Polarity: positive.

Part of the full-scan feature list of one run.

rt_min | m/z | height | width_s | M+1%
0.15 | 158.965 | 6.8e1 | 2 | -
0.30 | 158.962 | 6.9e1 | 30 | -
0.71 | 109.999 | 7.8e2 | 3 | -
0.71 | 223.987 | 4.8e2 | 4 | -
0.71 | 182.961 | 4.1e2 | 4 | -
0.71 | 200.971 | 3.3e2 | 4 | -
0.71 | 112.005 | 3.2e2 | 4 | -
0.71 | 111.008 | 3.0e2 | 4 | -
0.71 | 638.879 | 2.6e2 | 4 | -
0.71 | 641.875 | 2.4e2 | 3 | -
0.71 | 140.962 | 2.2e2 | 4 | -
0.71 | 382.927 | 2.1e2 | 4 | -
0.71 | 671.834 | 1.8e2 | 3 | -
0.71 | 413.878 | 1.8e2 | 4 | -
0.71 | 669.835 | 1.8e2 | 4 | -
0.71 | 642.874 | 1.8e2 | 4 | -
0.71 | 225.987 | 1.7e2 | 5 | -
0.71 | 224.990 | 1.7e2 | 5 | -
0.71 | 184.961 | 1.6e2 | 4 | -
0.71 | 384.925 | 1.5e2 | 4 | -
0.71 | 672.828 | 1.3e2 | 4 | -
0.71 | 201.974 | 1.2e2 | 3 | -
0.71 | 410.921 | 9.6e1 | 4 | -
0.71 | 673.827 | 9.5e1 | 4 | -
0.71 | 255.941 | 9.1e1 | 4 | -
0.71 | 270.946 | 9.1e1 | 4 | -
0.71 | 299.900 | 8.6e1 | 3 | -
0.71 | 644.857 | 7.4e1 | 3 | -
0.71 | 269.948 | 7.0e1 | 4 | -
0.71 | 613.869 | 6.8e1 | 3 | -
0.72 | 640.880 | 3.4e2 | 3 | -
0.72 | 213.915 | 2.4e2 | 4 | -
0.72 | 639.883 | 2.3e2 | 3 | -
0.72 | 254.941 | 2.3e2 | 4 | -
0.72 | 670.834 | 1.7e2 | 3 | -
0.72 | 114.988 | 1.6e2 | 4 | -
0.72 | 128.020 | 1.4e2 | 5 | -
0.72 | 183.963 | 1.4e2 | 4 | -
0.72 | 202.971 | 1.4e2 | 4 | -
0.72 | 268.944 | 1.3e2 | 4 | -
0.72 | 643.864 | 1.3e2 | 3 | -
0.72 | 414.883 | 1.2e2 | 3 | -
0.72 | 214.913 | 1.1e2 | 4 | -
0.72 | 415.870 | 9.7e1 | 2 | -
0.72 | 231.926 | 9.4e1 | 3 | -
0.72 | 444.833 | 9.1e1 | 4 | -
0.72 | 526.901 | 8.5e1 | 4 | -
0.72 | 112.968 | 8.0e1 | 4 | -
0.72 | 450.899 | 7.2e1 | 3 | -
0.72 | 612.886 | 6.8e1 | 4 | -
0.72 | 215.913 | 6.2e1 | 4 | -
0.73 | 151.036 | 1.2e2 | 4 | -
0.73 | 524.900 | 7.1e1 | 4 | -
0.73 | 412.919 | 6.8e1 | 4 | -
0.76 | 320.863 | 9.0e2 | 2 | -
0.77 | 610.720 | 1.1e2 | 2 | -
0.78 | 542.727 | 9.0e2 | 3 | -
0.78 | 544.725 | 5.0e2 | 3 | -
0.78 | 460.764 | 3.9e2 | 3 | -
0.78 | 274.872 | 2.4e2 | 4 | -
0.78 | 442.792 | 2.3e2 | 3 | -
0.78 | 528.752 | 1.7e2 | 3 | -
0.78 | 546.725 | 1.3e2 | 3 | -
0.78 | 190.912 | 9.8e1 | 3 | -
0.79 | 716.608 | 3.8e2 | 2 | -
0.79 | 884.527 | 2.0e2 | 3 | -
0.79 | 374.804 | 1.8e2 | 3 | -
0.79 | 1290.350 | 7.1e1 | 3 | -
0.79 | 290.843 | 3.3e3 | 3 | -
0.79 | 206.879 | 1.9e3 | 3 | -
0.79 | 292.845 | 1.1e3 | 4 | -
0.79 | 458.765 | 7.7e2 | 3 | -
0.79 | 208.884 | 6.2e2 | 4 | -
0.79 | 380.764 | 4.7e2 | 2 | -
0.79 | 634.645 | 2.8e2 | 4 | -
0.79 | 800.567 | 2.6e2 | 4 | -
0.79 | 802.566 | 2.0e2 | 2 | -
0.79 | 616.670 | 2.0e2 | 3 | -
0.79 | 448.747 | 1.6e2 | 3 | -
0.79 | 294.845 | 1.5e2 | 3 | -
0.79 | 364.789 | 1.1e2 | 2 | -
0.79 | 618.667 | 1.1e2 | 3 | -
0.80 | 122.922 | 1.1e3 | 5 | -
0.80 | 124.923 | 2.2e2 | 4 | -
0.80 | 622.634 | 1.1e2 | 3 | -
0.80 | 207.891 | 9.7e1 | 3 | -
0.82 | 112.895 | 5.9e2 | 2 | -
0.82 | 114.894 | 3.2e2 | 2 | -
0.82 | 204.871 | 1.8e2 | 3 | -
0.83 | 185.032 | 3.2e2 | 2 | -
0.83 | 175.118 | 1.6e2 | 2 | -
0.84 | 184.073 | 1.8e2 | 3 | -
0.84 | 105.110 | 8.9e1 | 3 | -
0.85 | 446.753 | 1.1e2 | 3 | -
0.85 | 305.133 | 7.2e1 | 4 | -
0.85 | 130.047 | 3.9e2 | 4 | 9
0.85 | 310.818 | 1.1e2 | 5 | -
0.85 | 258.109 | 1.0e2 | 3 | -
0.86 | 148.057 | 4.7e2 | 4 | -
0.86 | 215.018 | 2.4e2 | 3 | -
0.86 | 104.069 | 2.0e2 | 2 | -
0.86 | 102.054 | 1.1e2 | 3 | -
0.87 | 147.076 | 2.4e2 | 4 | -
0.87 | 177.062 | 7.3e1 | 2 | -
0.88 | 219.026 | 2.1e2 | 5 | -
0.89 | 564.216 | 8.1e1 | 2 | -
0.90 | 455.108 | 1.1e3 | 2 | 20
0.90 | 591.038 | 7.0e1 | 2 | -
0.90 | 138.052 | 4.0e2 | 2 | -
0.91 | 293.058 | 1.1e3 | 2 | -
0.92 | 116.067 | 4.9e2 | 2 | -
0.92 | 263.014 | 4.3e2 | 8 | 9
0.93 | 543.126 | 8.4e2 | 4 | 21
0.93 | 707.207 | 1.1e2 | 4 | -
0.93 | 685.238 | 7.9e1 | 2 | -
0.93 | 163.060 | 6.7e1 | 4 | -
0.94 | 348.066 | 7.4e2 | 3 | -
0.94 | 276.116 | 5.4e2 | 2 | -
0.94 | 723.191 | 5.4e2 | 3 | -
0.94 | 335.062 | 4.1e2 | 2 | 18
0.94 | 325.109 | 3.7e2 | 2 | -
0.94 | 1065.310 | 2.2e2 | 2 | 40
0.94 | 343.123 | 2.0e2 | 2 | -
0.94 | 127.038 | 1.8e2 | 3 | -
0.94 | 514.124 | 1.5e2 | 3 | 18
0.94 | 1407.424 | 1.3e2 | 2 | -
0.94 | 123.056 | 1.2e2 | 2 | -
0.94 | 145.049 | 1.2e2 | 2 | -
0.94 | 666.177 | 9.8e1 | 2 | -
0.94 | 261.038 | 8.6e1 | 4 | -
0.94 | 279.045 | 8.1e1 | 2 | -
0.94 | 136.062 | 7.2e1 | 3 | -
0.94 | 1749.519 | 6.4e1 | 2 | -
0.95 | 382.074 | 1.1e3 | 5 | -
0.95 | 365.101 | 4.6e2 | 4 | 17
0.95 | 643.167 | 1.2e2 | 3 | -
0.95 | 738.147 | 1.2e2 | 3 | -
0.95 | 725.199 | 1.0e2 | 3 | -
0.95 | 476.157 | 9.9e1 | 5 | -
0.95 | 673.173 | 7.2e1 | 3 | -
0.95 | 576.096 | 6.6e1 | 3 | -
0.96 | 797.129 | 8.8e1 | 5 | -
0.96 | 517.002 | 2.0e2 | 9 | -
0.96 | 859.117 | 1.1e2 | 5 | -
0.97 | 118.085 | 2.1e2 | 4 | -
1.00 | 277.031 | 1.1e2 | 5 | -
1.09 | 242.989 | 1.4e2 | 9 | -
1.21 | 276.115 | 7.0e1 | 4 | -
1.31 | 118.085 | 1.9e2 | 4 | 7
1.32 | 484.114 | 1.4e2 | 2 | -
1.33 | 348.066 | 7.0e2 | 3 | -
1.34 | 185.008 | 8.5e1 | 6 | -
1.41 | 133.031 | 9.3e1 | 6 | -
1.43 | 150.057 | 1.5e2 | 6 | -
1.51 | 242.989 | 1.4e2 | 8 | -
1.51 | 169.012 | 1.4e2 | 7 | 7
1.51 | 227.016 | 9.5e1 | 7 | -
1.55 | 393.980 | 1.7e2 | 6 | 17
1.56 | 129.018 | 1.3e2 | 9 | -
1.56 | 438.980 | 1.1e2 | 6 | -
1.56 | 139.003 | 1.4e2 | 9 | -
1.56 | 437.973 | 1.3e2 | 7 | -
1.56 | 215.016 | 7.1e1 | 10 | -
1.73 | 337.087 | 7.6e1 | 6 | 25
1.80 | 123.041 | 4.3e2 | 5 | -
1.80 | 166.058 | 7.2e1 | 5 | -
1.81 | 643.168 | 2.4e2 | 3 | 27
1.81 | 514.122 | 6.1e1 | 4 | -
1.82 | 322.082 | 2.6e2 | 3 | 36
1.82 | 330.058 | 1.9e2 | 4 | -
1.84 | 113.034 | 9.6e1 | 4 | -
1.89 | 182.077 | 6.4e2 | 5 | 16
1.89 | 165.052 | 4.7e2 | 4 | -
1.89 | 613.158 | 2.9e2 | 4 | 21
1.89 | 136.074 | 2.4e2 | 4 | 15
1.89 | 307.078 | 2.2e2 | 4 | 26
1.89 | 484.113 | 7.9e1 | 4 | 25
1.89 | 147.044 | 1.0e2 | 4 | -
1.89 | 152.057 | 7.4e1 | 3 | -
1.89 | 269.158 | 7.4e1 | 5 | -
1.89 | 166.059 | 6.8e1 | 4 | 15
1.90 | 346.055 | 1.7e2 | 6 | 15
1.90 | 101.022 | 1.2e2 | 5 | -
1.97 | 132.098 | 4.7e2 | 3 | -
1.99 | 269.106 | 5.0e2 | 3 | 16
2.05 | 132.095 | 6.6e2 | 3 | -
2.05 | 152.057 | 2.2e2 | 3 | -
2.05 | 284.099 | 1.2e2 | 3 | -
2.05 | 133.104 | 9.7e1 | 5 | -
2.06 | 133.106 | 9.0e1 | 3 | -
2.13 | 334.160 | 7.3e1 | 3 | -
2.17 | 229.154 | 1.2e2 | 4 | -
2.27 | 160.075 | 9.1e1 | 3 | 10
2.27 | 335.130 | 7.2e1 | 3 | -
2.41 | 158.962 | 8.7e1 | 24 | -
2.44 | 305.120 | 1.0e2 | 3 | -
2.46 | 247.130 | 1.3e2 | 3 | -
2.55 | 167.089 | 2.4e2 | 4 | -
2.55 | 121.083 | 1.8e2 | 3 | -
2.55 | 131.050 | 9.9e1 | 3 | -
